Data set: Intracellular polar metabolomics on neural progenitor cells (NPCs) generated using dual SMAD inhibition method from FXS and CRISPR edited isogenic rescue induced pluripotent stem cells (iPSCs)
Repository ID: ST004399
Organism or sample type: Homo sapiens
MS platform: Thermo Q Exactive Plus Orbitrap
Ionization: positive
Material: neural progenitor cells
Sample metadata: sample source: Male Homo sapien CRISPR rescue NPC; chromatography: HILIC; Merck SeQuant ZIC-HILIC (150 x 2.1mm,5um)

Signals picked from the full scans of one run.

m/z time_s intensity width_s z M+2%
143.118 874 6.2e4 35 - -
176.071 874 5.9e4 19 - -
156.077 874 5.6e4 40 - -
152.107 874 4.8e4 23 - -
135.055 874 3.4e4 20 - -
222.116 876 8.6e4 59 - -
101.116 876 5.0e4 13 - -
150.112 877 5.4e4 39 - -
192.138 877 5.1e4 48 - -
91.055 878 1.0e5 10 - -
114.078 878 5.5e4 50 - -
149.060 878 4.1e4 13 - -
126.103 880 2.6e5 9 - -
170.117 880 5.2e4 16 - -
219.134 880 4.7e4 22 - -
197.128 880 4.7e4 16 - -
111.064 880 4.0e4 22 - -
388.341 881 7.4e4 114 - -
96.064 881 6.1e4 144 - -
128.107 881 5.9e4 30 - -
141.121 881 5.5e4 46 - -
91.054 883 1.1e5 7 - -
149.013 883 6.3e4 65 - -
148.087 883 5.5e4 19 - -
180.113 883 5.3e4 22 - -
236.112 883 5.0e4 26 - -
186.112 883 4.7e4 29 - -
268.080 884 8.3e4 59 - -
136.056 884 8.2e4 16 - -
128.143 884 4.5e4 12 - -
123.060 886 5.5e4 10 - -
97.048 886 5.5e4 23 - -
174.076 886 5.0e4 22 - -
127.087 887 5.5e5 7 - -
182.092 887 7.2e4 53 - -
126.066 887 5.4e4 32 - -
146.980 889 7.4e5 30 - -
119.035 889 6.5e4 71 - -
120.066 889 5.9e4 38 - -
214.107 889 4.9e4 36 - -
268.072 889 4.5e4 16 - -
117.139 889 4.1e4 7 - -
126.103 890 2.8e5 9 - -
136.067 890 9.9e4 32 - -
109.029 890 5.4e4 25 - -
250.176 890 4.5e4 13 - -
123.060 891 6.8e4 53 - -
145.062 891 5.7e4 43 - -
127.033 891 5.3e4 25 - -
140.126 891 5.1e4 27 - -
132.089 891 4.6e4 30 - -
230.139 891 4.5e4 13 - -
103.123 891 4.4e4 13 - -
125.060 891 3.7e4 12 - -
94.045 893 6.9e4 22 - -
162.112 893 6.5e4 17 - -
121.076 893 5.9e4 58 - -
222.116 893 5.8e4 7 - -
164.056 893 4.8e4 12 - -
95.086 893 4.5e4 29 - -
105.106 894 8.0e4 22 - -
212.139 894 6.0e4 25 - -
268.076 894 5.1e4 19 - -
184.108 894 4.7e4 33 - -
239.106 896 8.2e4 26 - -
226.107 896 5.8e4 27 - -
167.154 896 5.6e4 46 - -
198.112 896 4.6e4 30 - -
105.110 896 4.1e4 16 - -
180.044 896 3.7e4 12 - -
146.081 897 5.5e5 25 - -
91.054 897 1.1e5 12 - -
183.076 897 5.7e4 9 - -
148.060 897 5.6e4 25 - -
188.139 897 5.2e4 22 - -
250.118 899 6.4e4 55 - -
89.055 899 6.0e4 29 - -
335.944 899 5.5e4 32 - -
252.086 899 4.9e4 56 - -
216.065 899 4.2e4 7 - -
268.148 902 6.4e4 20 - -
175.086 902 5.5e4 17 - -
222.076 902 5.1e4 33 - -
255.155 902 4.3e4 10 - -
122.097 902 4.0e4 10 - -
233.914 903 7.5e4 62 - -
140.126 903 6.5e4 14 - -
195.076 904 6.3e4 27 - -
110.073 904 5.8e4 29 - -
235.913 904 5.5e4 23 - -
152.082 904 5.4e4 12 - -
203.081 904 5.3e4 53 - -
148.108 904 4.7e4 63 - -
127.087 906 6.4e5 26 - -
250.176 906 4.5e4 9 - -
94.045 907 7.4e4 10 - -
137.984 907 6.0e4 68 - -
250.093 907 5.4e4 25 - -
132.089 907 4.5e4 12 - -
190.086 907 4.4e4 27 - -
157.061 907 4.3e4 20 - -
122.086 907 3.8e4 13 - -
183.076 909 4.9e4 38 - -
119.086 910 9.7e4 12 - -
88.079 910 8.0e4 23 - -
105.106 910 7.6e4 19 - -
147.084 910 4.4e4 9 - -
75.094 910 4.0e4 9 - -
150.091 912 7.6e4 92 - -
165.113 912 6.0e4 16 - -
105.074 912 5.5e4 12 - -
201.972 912 4.4e4 14 - -
105.099 913 8.2e4 53 - -
212.084 913 4.5e4 45 - -
207.112 913 4.4e4 10 - -
177.066 914 5.8e4 102 - -
230.140 914 5.7e4 20 - -
253.118 914 4.8e4 14 - -
208.165 914 3.5e4 7 - -
105.106 916 7.3e4 10 - -
268.058 916 5.5e4 22 - -
176.070 916 4.9e4 35 - -
243.098 916 4.9e4 6 - -
225.123 916 4.7e4 53 - -
95.086 916 4.5e4 30 - -
215.158 916 4.2e4 19 - -
115.050 916 3.9e4 19 - -
178.035 917 5.5e4 22 - -
219.134 917 5.2e4 17 - -
324.217 917 4.9e4 65 - -
118.082 919 7.5e4 87 - -
136.055 919 7.1e4 52 - -
81.034 919 5.9e4 42 - -
160.061 919 5.7e4 17 - -
287.123 919 5.6e4 26 - -
83.086 919 4.9e4 72 - -
157.061 919 3.9e4 10 - -
203.102 920 7.6e4 118 - -
220.133 920 6.4e4 53 - -
121.076 920 4.8e4 9 - -
141.051 922 3.5e5 17 - -
147.068 922 5.9e4 68 - -
101.116 922 5.7e4 23 - -
220.925 922 4.6e4 25 - -
136.056 923 8.5e4 39 - -
87.044 923 6.9e4 105 - -
271.128 923 5.7e4 75 - -
235.107 923 4.9e4 40 - -
136.067 925 9.2e4 19 - -
267.962 925 4.1e4 12 - -
175.144 926 2.0e5 7 - -
255.155 926 4.5e4 23 - -
193.122 926 4.0e4 14 - -
197.128 927 5.2e4 25 - -
269.211 927 5.0e4 22 - -
81.070 927 4.8e4 9 - -
91.054 929 9.4e4 10 - -
271.111 929 5.6e4 10 - -
180.044 929 4.9e4 9 - -
147.084 929 4.5e4 17 - -
210.133 929 4.4e4 12 - -
268.146 930 6.2e4 17 - -
172.112 932 5.6e4 19 - -
133.101 932 5.4e4 17 - -
206.067 932 5.1e4 14 - -
132.089 932 5.0e4 19 - -
101.060 932 4.6e4 19 - -
178.134 932 4.5e4 20 - -
239.106 933 9.5e4 33 - -
168.138 933 5.9e4 95 - -
123.060 933 5.7e4 22 - -
236.112 933 4.8e4 38 - -
94.045 935 5.5e4 16 - -
128.107 935 4.9e4 36 - -
128.143 935 4.6e4 38 - -
226.107 936 5.2e4 16 - -
146.980 938 6.2e5 23 - -
141.051 938 3.6e5 29 - -
91.054 938 1.0e5 13 - -
198.112 938 6.2e4 26 - -
87.056 938 5.6e4 17 - -
111.064 938 4.9e4 10 - -
148.087 938 4.8e4 20 - -
97.048 938 4.3e4 16 - -
71.069 938 3.5e4 12 - -
190.086 939 5.8e4 20 - -
194.081 939 5.3e4 32 - -
119.085 940 1.2e5 6 - -
272.185 940 6.7e4 128 - -
189.160 940 5.4e4 65 - -
158.117 940 3.9e4 22 - -
146.137 942 1.0e5 14 - -
109.029 942 4.3e4 16 - -
217.118 943 4.5e4 17 - -
118.083 945 6.2e4 33 - -
141.121 945 5.7e4 30 - -
110.073 945 4.9e4 7 - -
194.092 945 4.2e4 13 - -
378.900 945 3.8e4 12 - -
127.087 946 5.3e5 13 - -
136.067 946 9.2e4 14 - -
103.087 946 6.4e4 23 - -
154.072 946 4.6e4 16 - -
122.086 946 3.7e4 12 - -
203.102 948 5.9e4 12 - -
250.118 948 5.3e4 40 - -
206.067 948 5.2e4 10 - -
162.112 949 9.1e4 10 - -
89.073 949 5.8e4 43 - -
176.070 949 5.5e4 52 - -
282.119 951 5.3e4 46 - -
89.055 951 4.8e4 29 - -
126.103 952 3.0e5 69 - -
119.086 952 1.1e5 25 - -
123.060 952 6.2e4 9 - -
240.142 952 5.0e4 22 - -
215.157 952 3.8e4 14 - -
117.139 953 4.8e4 30 - -
83.086 953 4.7e4 13 - -
152.107 953 4.0e4 10 - -
145.062 955 5.7e4 19 - -
219.134 955 4.6e4 17 - -
101.060 955 4.5e4 14 - -
198.112 956 6.0e4 17 - -
239.160 956 4.9e4 16 - -
214.107 956 4.9e4 35 - -
148.116 956 4.9e4 13 - -
250.093 956 4.6e4 33 - -
174.112 956 4.3e4 12 - -
375.013 956 3.6e4 14 - -
136.056 958 7.1e4 22 - -
162.102 958 5.1e4 20 - -
163.144 958 4.2e4 14 - -
127.087 959 5.5e5 25 1 -
94.045 961 4.8e4 19 - -
218.081 962 4.7e4 14 - -
210.076 962 4.6e4 16 - -
175.108 964 6.6e4 40 - -
180.138 964 6.1e4 33 - -
156.077 964 4.7e4 19 - -
224.091 964 4.4e4 26 - -
230.139 964 3.9e4 9 - -
297.960 964 3.9e4 16 - -
114.105 964 3.8e4 12 - -
158.117 965 5.6e4 22 - -
279.101 965 5.5e4 53 - -
152.082 965 5.3e4 14 - -
182.129 965 4.8e4 12 - -
210.133 965 4.4e4 10 - -
133.134 965 4.0e4 12 - -
270.097 966 3.5e4 9 - -
192.088 968 5.5e4 12 - -
116.118 968 5.0e4 42 - -
160.061 968 4.9e4 19 - -
246.097 968 4.4e4 10 - -
157.061 969 5.1e4 13 - -
113.035 969 4.8e4 27 - -
71.061 969 3.7e4 6 - -
119.085 971 1.3e5 6 - -
709.932 971 8.9e4 12 - -
183.076 971 4.9e4 10 - -
105.045 971 4.0e4 10 - -
192.138 972 5.1e4 33 - -
120.091 972 4.9e4 25 - -
220.118 972 4.1e4 10 - -
313.176 972 3.6e4 7 - -
105.106 974 6.4e4 16 - -
203.102 974 4.5e4 16 - -
136.067 975 8.6e4 17 - -
198.079 975 8.1e4 43 - -
118.091 975 6.5e4 27 - -
140.034 975 5.5e4 12 - -
120.081 977 4.7e4 9 - -
253.118 977 4.6e4 12 - -
152.107 977 3.8e4 7 - -
475.956 978 4.9e4 7 - -
259.128 978 4.7e4 13 - -
205.118 978 4.0e4 9 - -
